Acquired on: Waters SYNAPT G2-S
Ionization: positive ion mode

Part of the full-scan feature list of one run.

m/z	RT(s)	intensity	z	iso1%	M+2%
303.122	260	4.6e2	-	-	-
334.206	260	4.2e2	-	-	-
308.147	261	6.1e3	1	14	-
237.147	261	2.9e3	-	-	-
167.107	261	1.0e3	-	-	-
249.110	261	7.0e2	-	-	-
130.050	261	6.8e2	-	-	-
270.171	261	6.5e2	-	-	-
145.101	261	4.8e2	-	-	-
181.122	261	4.8e2	-	-	-
179.108	261	3.3e2	-	-	-
163.112	261	3.2e2	-	-	-
207.100	262	1.6e3	-	-	-
268.154	262	1.5e3	-	-	-
250.144	262	5.3e2	-	-	-
691.647	262	5.3e2	-	-	-
415.193	262	5.0e2	-	-	-
131.086	262	4.3e2	-	-	-
149.097	262	4.1e2	-	-	-
337.161	262	3.8e2	-	-	-
987.353	262	3.7e2	-	-	-
177.055	262	3.6e2	-	-	-
319.152	263	3.8e2	-	-	-
291.157	263	3.0e2	-	-	-
299.128	264	1.5e3	-	-	-
379.135	264	1.3e3	-	-	-
281.117	264	8.1e2	-	-	-
301.223	264	7.9e2	-	-	-
290.137	264	7.9e2	-	-	-
294.132	264	7.5e2	-	-	-
151.112	264	6.6e2	-	-	-
397.182	264	4.4e2	-	-	-
221.116	264	3.9e2	-	-	-
323.183	264	3.7e2	-	-	-
473.105	265	1.6e3	-	-	-
489.070	265	7.1e2	-	-	-
273.111	265	4.6e2	-	-	-
137.097	265	3.7e2	-	-	-
451.123	266	4.9e3	1	24	-
149.060	266	2.1e3	-	-	-
291.120	266	1.7e3	-	-	-
205.122	266	1.2e3	-	-	-
497.068	266	7.3e2	-	-	-
251.127	266	6.9e2	-	-	-
181.050	266	5.4e2	-	-	-
475.086	266	5.0e2	-	-	-
229.086	266	4.9e2	-	-	-
107.049	266	4.9e2	-	-	-
163.040	266	3.9e2	-	-	-
864.432	267	6.4e2	-	-	-
221.154	267	5.1e2	-	-	-
259.097	267	5.0e2	-	-	-
147.081	267	3.0e2	-	-	-
864.063	267	3.0e2	-	-	-
279.158	268	6.1e2	-	-	-
223.094	269	1.3e3	-	-	-
107.086	269	3.0e2	-	-	-
362.199	269	2.9e2	-	-	-
277.047	270	3.4e3	-	-	-
325.212	270	2.1e3	-	-	-
265.142	270	1.7e3	1	21	-
364.139	270	1.6e3	1	18	-
239.059	270	1.4e3	-	-	-
267.120	270	1.1e3	-	-	-
458.202	270	1.1e3	-	-	-
165.092	270	8.4e2	-	-	-
247.132	270	7.8e2	-	-	-
434.126	270	5.7e2	-	-	-
249.146	270	4.7e2	-	-	-
173.082	270	4.6e2	-	-	-
412.141	271	5.6e3	1	19	-
395.077	271	2.8e3	-	-	-
197.063	271	2.8e3	-	-	-
372.237	271	1.9e3	1	23	-
322.125	271	1.4e3	-	-	-
121.065	271	1.2e3	-	-	-
299.128	271	1.2e3	-	-	-
396.111	271	8.2e2	-	-	-
267.156	271	7.6e2	-	-	-
188.107	271	6.2e2	-	-	-
236.111	271	6.2e2	-	-	-
370.222	271	4.0e2	-	-	-
151.076	271	4.0e2	-	-	-
236.167	271	3.4e2	-	-	-
463.155	271	3.3e2	-	-	-
390.121	272	6.0e3	1	18	7
257.080	272	2.4e3	1	17	-
433.127	272	1.2e3	-	-	-
304.116	272	1.2e3	-	-	-
411.046	272	1.1e3	-	-	-
594.336	272	4.5e2	-	-	-
163.075	272	3.9e2	-	-	-
309.167	272	3.4e2	-	-	-
275.127	272	3.1e2	-	-	-
353.065	274	2.2e3	-	-	-
529.097	274	6.4e2	-	-	-
360.147	274	6.1e2	-	-	-
195.102	274	4.4e2	-	-	-
594.837	276	3.2e2	-	-	-
226.143	277	2.3e3	-	-	-
406.185	277	2.1e3	-	-	-
266.136	277	1.5e3	-	-	-
232.181	277	1.0e3	-	-	-
276.172	277	3.6e2	-	-	-
263.089	277	3.4e2	-	-	-
214.918	277	3.0e2	-	-	-
198.149	277	2.9e2	-	-	-
297.168	278	4.5e2	-	-	-
150.091	279	2.3e3	-	-	-
238.141	279	1.1e3	-	-	-
168.102	279	7.0e2	-	-	-
209.117	279	6.0e2	-	-	-
206.048	279	4.4e2	-	-	-
357.133	279	3.7e2	-	-	-
191.107	279	3.6e2	-	-	-
294.129	279	3.6e2	-	-	-
153.055	279	3.0e2	-	-	-
253.177	281	1.4e3	1	18	-
144.992	281	8.2e2	-	-	-
411.165	281	4.4e2	-	-	-
285.076	282	1.1e3	-	-	-
467.094	282	8.1e2	-	-	-
768.388	282	5.5e2	-	-	-
441.209	282	4.2e2	-	-	-
987.502	282	3.4e2	-	-	-
269.081	283	4.7e3	-	-	-
271.060	283	9.0e2	-	-	-
409.183	283	7.3e2	-	-	-
447.091	283	5.8e2	-	-	-
123.117	283	5.3e2	-	-	-
399.162	284	1.3e3	-	-	-
201.149	284	1.2e3	-	-	-
175.148	284	1.0e3	-	-	-
193.159	284	8.5e2	-	-	-
165.128	284	6.2e2	-	-	-
304.116	284	6.0e2	-	-	-
236.128	284	5.3e2	-	-	-
233.151	284	5.1e2	-	-	-
249.149	284	4.5e2	-	-	-
987.786	284	3.2e2	-	-	-
397.255	284	3.1e2	-	-	-
359.169	285	6.5e2	-	-	-
147.117	285	5.3e2	-	-	-
297.143	285	4.5e2	-	-	-
183.138	285	3.9e2	-	-	-
451.123	287	1.3e3	-	-	-
275.091	287	1.3e3	-	-	-
299.091	288	5.7e2	-	-	-
265.179	288	3.9e2	-	-	-
349.135	288	3.6e2	-	-	-
277.141	288	3.5e2	-	-	-
327.123	289	2.0e3	-	-	-
249.146	289	1.8e3	-	-	-
323.183	289	1.6e3	-	-	-
239.059	289	1.3e3	-	-	-
223.094	289	1.3e3	-	-	-
397.126	289	8.4e2	-	-	-
345.132	289	7.5e2	-	-	-
125.096	289	6.9e2	-	-	-
238.075	289	6.0e2	-	-	-
298.106	289	4.4e2	-	-	-
165.091	289	4.2e2	-	-	-
137.060	289	3.7e2	-	-	-
137.096	289	3.6e2	-	-	-
200.128	290	3.1e3	1	14	-
291.120	290	3.0e2	-	-	-
437.106	291	9.7e2	-	-	-
344.152	292	1.3e3	1	24	-
149.060	292	1.2e3	-	-	-
233.079	292	7.4e2	-	-	-
268.158	292	4.5e2	-	-	-
269.136	292	4.5e2	-	-	-
295.152	293	6.0e2	-	-	-
345.189	293	5.8e2	-	-	-
413.266	293	3.5e2	-	-	-
286.201	294	1.0e3	-	-	-
196.954	294	4.0e2	-	-	-
233.117	295	5.5e2	-	-	-
289.107	295	3.9e2	-	-	-
482.164	295	3.1e2	-	-	-
233.119	296	7.1e2	-	-	-
333.132	296	3.8e2	-	-	-
253.145	296	2.9e2	-	-	-
473.230	297	1.4e3	-	-	-
293.136	297	8.6e2	-	-	-
475.122	297	8.1e2	-	-	-
299.090	297	7.9e2	-	-	-
113.964	297	4.4e2	-	-	-
135.080	297	3.0e2	-	-	-
864.065	297	2.9e2	-	-	-
417.155	299	2.9e3	1	23	-
267.156	299	2.0e3	-	-	-
125.986	299	4.7e2	-	-	-
463.183	300	2.8e3	1	34	-
164.108	300	2.1e3	-	-	-
182.117	300	6.3e2	-	-	-
360.238	300	6.0e2	-	-	-
243.101	300	4.6e2	-	-	-
232.094	301	2.0e3	-	-	-
150.091	301	1.6e3	-	-	-
194.118	301	1.3e3	-	-	-
362.162	301	9.0e2	-	-	-
221.154	301	4.2e2	-	-	-
116.976	301	4.1e2	-	-	-
179.106	301	3.1e2	-	-	-
411.161	302	3.8e3	-	-	-
153.055	302	2.4e3	-	-	-
107.050	302	1.2e3	-	-	-
191.106	302	1.1e3	-	-	-
442.206	302	3.4e2	-	-	-
445.204	303	5.3e3	1	17	-
440.249	303	5.0e3	-	-	-
209.117	303	3.2e3	-	-	-
251.162	303	2.8e3	-	-	-
295.102	303	2.2e3	-	-	-
461.176	303	1.8e3	-	-	-
252.123	303	1.3e3	-	-	-
427.134	303	1.1e3	-	-	-
325.143	303	1.0e3	-	-	-
230.118	303	8.9e2	-	-	-
303.160	303	6.2e2	-	-	-
384.146	303	5.5e2	-	-	-
324.062	303	3.8e2	-	-	-
200.128	304	4.4e3	-	-	-
396.238	307	2.3e3	-	-	-
237.149	307	1.6e3	-	-	-
123.044	309	1.6e3	-	-	-
241.075	311	2.3e3	-	-	-
323.058	316	4.7e3	-	-	-
266.136	344	5.1e3	-	-	-
1047.738	354	6.1e3	-	-	-
351.213	377	3.8e3	-	-	-
1101.130	379	5.3e3	-	-	-
1101.847	379	5.0e3	-	-	-
1040.398	380	2.7e3	-	-	-
1036.788	380	2.6e3	-	-	-
982.228	381	6.3e3	-	-	-
1040.454	381	5.7e3	-	-	-
1050.578	381	4.8e3	-	-	-
1170.639	382	5.8e3	-	-	-
462.266	385	5.0e3	-	-	-
480.277	385	2.1e3	-	-	-
498.288	385	1.8e3	-	-	-
1101.655	386	5.9e3	-	-	-
1169.199	386	5.6e3	-	-	-
1097.653	386	5.1e3	-	-	-
982.327	386	1.8e3	-	-	-
1039.342	386	1.7e3	-	-	-
985.536	386	1.3e3	-	-	-
1101.180	387	5.8e3	-	-	-
235.133	387	9.9e2	-	-	-
1169.266	389	5.7e3	-	-	-
1036.958	389	1.7e3	-	-	-
1036.565	389	1.6e3	3	116	-
1039.285	389	1.5e3	-	-	-
1039.505	389	1.4e3	-	-	-
1097.483	390	4.2e3	-	-	-
1040.061	390	2.1e3	-	-	-
985.433	390	1.4e3	-	-	-
1169.576	391	1.3e3	-	-	-
1039.455	392	2.4e3	-	-	-
1166.139	393	6.0e3	-	-	-
1101.070	393	5.6e3	-	-	-
1097.712	393	4.2e3	-	-	-
1040.126	393	1.7e3	-	-	-
1036.624	394	5.3e3	-	-	-
1169.307	395	6.1e3	-	-	-
1170.573	395	3.4e3	-	-	-
1169.132	395	2.8e3	-	-	-
1169.018	396	5.9e3	-	-	-
1101.666	396	3.8e3	-	-	-
982.166	396	2.2e3	-	-	-
1100.557	397	2.1e3	-	-	-
985.642	397	1.8e3	-	-	-
984.584	397	1.2e3	-	-	-
1181.959	397	1.0e3	-	-	-
1040.285	398	4.6e3	-	-	-
1036.673	399	2.2e3	-	-	-
1101.187	399	1.7e3	-	-	-
1040.737	399	1.4e3	-	-	-
982.216	400	1.3e3	-	-	-
1040.459	401	5.8e3	-	-	-
1169.198	401	5.8e3	-	-	-
1166.196	401	4.9e3	-	-	-
1166.129	401	4.0e3	-	-	-
1040.066	401	1.4e3	-	-	-
982.116	401	1.1e3	-	-	-
1040.237	402	2.0e3	-	-	-
1100.535	402	1.9e3	-	-	-
1170.703	402	1.5e3	-	-	-
984.955	402	1.1e3	-	-	-
1097.667	402	9.8e2	3	100	-
1166.687	402	9.6e2	-	-	-
1040.122	403	1.8e3	-	-	-
1169.255	403	1.4e3	-	-	-
985.856	403	1.3e3	-	-	-
1100.775	403	1.3e3	-	-	-
1036.732	403	1.3e3	-	-	-
1112.429	405	2.2e3	-	-	-
1170.646	405	1.6e3	-	-	-
1166.447	405	1.6e3	-	-	-
985.535	405	1.3e3	-	-	-
982.324	405	1.2e3	-	-	-
1101.308	406	1.7e3	-	-	-
985.696	407	1.9e3	-	-	-
353.229	407	1.7e3	-	-	-
936.413	407	1.3e3	-	-	-
1170.440	408	5.8e3	-	-	-
1097.772	408	4.4e3	-	-	-
1166.513	408	1.7e3	-	-	-
237.148	408	1.4e3	-	-	-
985.591	408	7.4e2	-	-	-
423.362	410	3.1e3	-	-	-
1170.074	411	8.3e2	-	-	-
1170.454	412	5.8e3	-	-	-
1169.695	412	3.3e3	-	-	-
1182.022	412	9.9e2	-	-	-
985.745	412	9.6e2	-	-	-
982.541	412	7.2e2	-	-	-
1097.835	413	1.1e3	-	-	-
1097.666	413	1.1e3	-	-	-
1182.148	413	5.6e2	-	-	-
1181.826	414	4.6e3	-	-	-
1166.200	414	1.1e3	-	-	-
1101.304	414	9.0e2	-	-	-
1168.943	414	8.2e2	-	-	-
936.506	415	2.3e3	-	-	-
1112.544	415	8.0e2	-	-	-
1169.078	416	1.2e3	-	-	-
1110.019	416	1.0e3	-	-	-
982.326	416	6.2e2	-	-	-
1101.770	418	4.6e3	-	-	-
1100.837	418	4.4e3	-	-	-
1166.323	418	1.3e3	-	-	-
1166.089	418	9.9e2	-	-	-
1169.272	418	9.2e2	-	-	-
1050.687	418	4.8e2	-	-	-
1169.508	419	8.7e2	-	-	-
1040.229	419	8.2e2	-	-	-
221.152	420	3.3e3	-	-	-
1170.514	421	1.6e3	-	-	-
1101.491	421	1.1e3	-	-	-
1040.511	421	1.0e3	-	-	-
1170.696	421	8.3e2	-	-	-
1166.578	421	6.1e2	-	-	-
464.282	422	1.6e3	1	28	-
1101.536	422	1.2e3	-	-	-
1170.774	422	5.9e2	-	-	-
1101.368	423	1.2e3	-	-	-
1040.292	423	1.1e3	-	-	-
1039.577	423	7.1e2	-	-	-
1166.457	424	7.6e2	-	-	-
495.052	424	6.4e2	-	-	-
1100.537	424	5.8e2	-	-	-
423.362	425	8.1e2	-	-	-
1039.396	426	6.3e2	-	-	-
1170.330	426	6.2e2	-	-	-
344.152	426	3.8e2	-	-	-
368.150	427	8.1e2	-	-	-
1036.899	427	4.8e2	-	-	-
346.168	428	6.1e3	1	21	-
179.143	428	1.5e3	-	-	-
384.114	428	4.4e2	-	-	-
1039.544	430	2.6e3	1	41	-
1040.332	430	4.9e2	-	-	-
235.166	430	3.3e2	-	-	-
218.155	430	3.1e2	-	-	-
1036.680	431	3.9e2	-	-	-
1097.597	432	4.1e2	-	-	-
423.235	433	8.5e2	-	-	-
439.209	433	4.7e2	-	-	-
536.333	434	2.1e3	-	-	-
345.203	434	4.5e2	-	-	-
958.462	434	4.3e2	1	57	-
144.992	435	5.6e2	-	-	-
219.138	436	9.0e2	-	-	-
275.199	436	3.1e2	-	-	-
333.206	437	5.3e2	-	-	-
1169.261	437	5.1e2	-	-	-
972.477	437	4.2e2	-	-	-
267.159	437	4.2e2	-	-	-
769.301	439	4.9e2	-	-	-
247.168	439	4.2e2	-	-	-
225.184	439	3.4e2	-	-	-
357.206	440	2.7e3	-	-	-
351.257	440	3.2e2	-	-	-
194.117	440	2.8e2	-	-	-
338.267	442	3.0e3	-	-	-
191.143	443	7.5e2	-	-	-
415.212	444	3.5e3	-	-	-
279.232	445	1.9e3	-	-	-
812.439	446	1.3e3	1	61	-
186.186	446	1.2e3	-	-	-
336.251	446	9.2e2	-	-	-
810.428	446	5.5e2	1	43	-
980.463	446	3.4e2	-	-	-
817.402	447	3.1e2	-	-	-
285.203	448	7.8e2	-	-	-
348.326	449	4.3e2	-	-	-
337.236	450	1.3e3	-	-	-
